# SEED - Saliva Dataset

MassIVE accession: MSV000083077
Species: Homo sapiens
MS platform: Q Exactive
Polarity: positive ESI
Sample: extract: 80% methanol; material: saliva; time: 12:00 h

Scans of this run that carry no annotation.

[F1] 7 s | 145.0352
m/z, RelativeIntensity
56.9653, 0.042
84.9598, 1.000
85.9630, 0.022
97.0076, 0.068
99.0443, 0.033
102.9703, 0.263
120.9808, 0.141
121.9663, 0.046
122.0192, 0.762
138.9912, 0.021

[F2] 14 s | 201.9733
m/z, RelativeIntensity
84.9598, 0.057
112.0369, 0.072
113.0209, 0.077
143.0315, 1.000
156.9748, 0.264
172.9526, 0.069
174.9854, 0.241
179.9908, 0.830
184.9695, 0.085
198.0014, 0.375

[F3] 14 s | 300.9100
m/z, RelativeIntensity
96.9218, 0.187
112.8957, 0.190
180.9045, 0.277
180.9745, 0.082
196.8775, 0.170
198.9853, 1.000
216.0145, 0.049
216.9961, 0.239
228.9957, 0.107
240.9959, 0.118

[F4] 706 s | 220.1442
m/z, RelativeIntensity
59.0608, 0.172
124.0870, 0.204
136.0870, 0.216
160.0871, 0.196
161.1074, 0.366
162.1024, 0.407
177.1140, 0.193
178.1340, 0.221
203.1181, 0.240
220.1429, 1.000

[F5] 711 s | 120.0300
m/z, RelativeIntensity
72.9371, 0.258
78.9307, 0.165
85.0068, 0.390
88.0043, 1.000
89.0022, 0.259
97.0096, 0.780
98.0072, 0.340
113.9636, 0.977
115.9640, 0.152
117.9595, 0.592

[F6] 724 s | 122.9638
m/z, RelativeIntensity
56.9652, 0.323
61.0075, 0.015
70.0128, 0.202
79.0180, 1.000
88.0231, 0.286
